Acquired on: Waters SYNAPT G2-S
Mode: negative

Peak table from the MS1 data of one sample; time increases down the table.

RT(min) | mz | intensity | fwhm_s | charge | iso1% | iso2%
2.87 | 179.882 | 3.2e2 | 11 | - | - | -
2.87 | 565.118 | 3.1e2 | 8 | - | - | -
2.87 | 196.007 | 2.7e2 | 17 | - | - | -
2.88 | 446.993 | 3.9e3 | 13 | 1 | 24 | 15
2.88 | 283.154 | 1.3e3 | 3 | - | - | -
2.88 | 614.191 | 1.1e3 | 4 | - | - | -
2.88 | 425.011 | 7.6e2 | 13 | - | - | -
2.88 | 257.011 | 5.0e2 | 35 | - | - | -
2.88 | 219.999 | 4.2e2 | 20 | - | - | -
2.88 | 449.202 | 3.5e2 | 22 | - | - | -
2.88 | 212.379 | 2.9e2 | 13 | - | - | -
2.88 | 212.362 | 2.5e2 | 16 | - | - | -
2.88 | 404.176 | 2.5e2 | 5 | - | - | -
2.90 | 419.088 | 3.2e3 | 3 | - | - | -
2.90 | 132.045 | 2.9e3 | 11 | 1 | 9 | -
2.90 | 171.102 | 2.6e3 | 13 | - | - | -
2.90 | 319.139 | 2.0e3 | 4 | - | - | -
2.90 | 547.146 | 1.5e3 | 6 | - | - | -
2.90 | 248.011 | 1.4e3 | 15 | 1 | 19 | -
2.90 | 335.170 | 1.2e3 | 6 | - | - | -
2.90 | 223.060 | 1.2e3 | 4 | - | - | -
2.90 | 229.107 | 8.4e2 | 6 | - | - | -
2.90 | 273.171 | 5.4e2 | 8 | - | - | -
2.90 | 212.467 | 4.4e2 | 9 | - | - | -
2.90 | 212.401 | 3.9e2 | 9 | - | - | -
2.90 | 212.428 | 3.9e2 | 14 | - | - | -
2.90 | 443.192 | 3.5e2 | 18 | - | - | -
2.90 | 245.454 | 3.4e2 | 9 | - | - | -
2.90 | 245.441 | 3.4e2 | 10 | - | - | -
2.90 | 302.034 | 2.9e2 | 23 | - | - | -
2.92 | 463.087 | 3.3e3 | 6 | - | - | -
2.92 | 713.075 | 1.4e3 | 8 | - | - | -
2.92 | 653.167 | 9.1e2 | 5 | - | - | -
2.92 | 847.266 | 7.2e2 | 5 | - | - | -
2.92 | 676.098 | 5.5e2 | 5 | - | - | -
2.92 | 696.042 | 5.1e2 | 7 | - | - | -
2.92 | 663.189 | 4.5e2 | 9 | - | - | -
2.92 | 245.558 | 4.2e2 | 9 | - | - | -
2.92 | 122.069 | 3.1e2 | 13 | - | - | -
2.93 | 194.081 | 4.2e3 | 4 | - | - | -
2.93 | 680.067 | 3.1e3 | 5 | 1 | 32 | -
2.93 | 913.142 | 2.7e3 | 4 | - | - | -
2.93 | 477.102 | 2.1e3 | 6 | - | - | -
2.93 | 201.113 | 1.3e3 | 6 | - | - | -
2.93 | 204.066 | 9.6e2 | 7 | - | - | -
2.93 | 631.185 | 4.5e2 | 7 | - | - | -
2.93 | 428.044 | 3.3e2 | 35 | - | - | -
2.93 | 212.447 | 2.4e2 | 8 | - | - | -
2.96 | 166.058 | 1.7e3 | 16 | - | - | -
2.96 | 299.055 | 1.5e3 | 4 | - | - | -
2.96 | 307.138 | 1.3e3 | 5 | - | - | -
2.96 | 716.113 | 1.1e3 | 4 | - | - | -
2.96 | 236.095 | 9.5e2 | 5 | - | - | -
2.96 | 513.063 | 5.8e2 | 5 | - | - | -
2.96 | 153.091 | 5.2e2 | 13 | - | - | -
2.98 | 228.123 | 4.0e3 | 7 | - | - | -
2.98 | 361.149 | 3.1e3 | 6 | - | - | -
2.98 | 467.058 | 1.5e3 | 6 | 1 | 46 | -
2.98 | 214.008 | 1.4e3 | 9 | - | - | -
2.98 | 416.155 | 1.2e3 | 3 | - | - | -
2.98 | 256.118 | 8.4e2 | 7 | - | - | -
2.98 | 491.154 | 6.5e2 | 3 | 1 | 31 | -
2.98 | 535.109 | 3.6e2 | 18 | - | - | -
2.98 | 279.017 | 3.6e2 | 10 | - | - | -
3.00 | 427.196 | 1.4e3 | 7 | - | - | -
3.00 | 155.107 | 1.2e3 | 4 | - | - | -
3.00 | 239.089 | 1.1e3 | 5 | - | - | -
3.00 | 285.040 | 1.1e3 | 4 | - | - | -
3.00 | 196.061 | 5.7e2 | 4 | - | - | -
3.00 | 254.980 | 5.5e2 | 23 | - | - | -
3.00 | 225.112 | 4.5e2 | 9 | - | - | -
3.01 | 245.092 | 3.2e3 | 4 | - | - | -
3.01 | 364.179 | 2.5e3 | 17 | - | - | -
3.01 | 283.060 | 2.1e3 | 4 | - | - | -
3.01 | 346.096 | 2.1e3 | 10 | 1 | 21 | -
3.01 | 413.144 | 1.0e3 | 4 | - | - | -
3.01 | 268.037 | 3.7e2 | 6 | - | - | -
3.01 | 378.153 | 3.0e2 | 8 | - | - | -
3.03 | 164.034 | 3.5e3 | 4 | - | - | -
3.03 | 120.045 | 2.0e3 | 4 | - | - | -
3.03 | 303.108 | 1.7e3 | 4 | - | - | -
3.03 | 285.170 | 1.5e3 | 6 | - | - | -
3.03 | 136.040 | 9.2e2 | 4 | - | - | -
3.03 | 333.192 | 5.0e2 | 17 | - | - | -
3.03 | 262.010 | 3.1e2 | 22 | - | - | -
3.03 | 646.123 | 2.6e2 | 13 | - | - | -
3.05 | 682.084 | 2.9e3 | 6 | 1 | 30 | -
3.05 | 715.093 | 2.2e3 | 6 | 1 | 36 | -
3.05 | 667.223 | 2.1e3 | 3 | - | - | -
3.05 | 469.074 | 2.0e3 | 6 | 1 | 26 | -
3.05 | 371.131 | 1.1e3 | 5 | - | - | -
3.05 | 254.047 | 7.8e2 | 5 | - | - | -
3.05 | 129.091 | 7.7e2 | 4 | - | - | -
3.05 | 273.169 | 7.6e2 | 6 | - | - | -
3.05 | 403.158 | 7.0e2 | 7 | - | - | -
3.05 | 595.166 | 6.8e2 | 4 | - | - | -
3.05 | 731.063 | 6.3e2 | 5 | - | - | -
3.05 | 698.056 | 5.6e2 | 4 | - | - | -
3.05 | 894.184 | 5.2e2 | 10 | - | - | -
3.05 | 485.051 | 4.7e2 | 5 | - | - | -
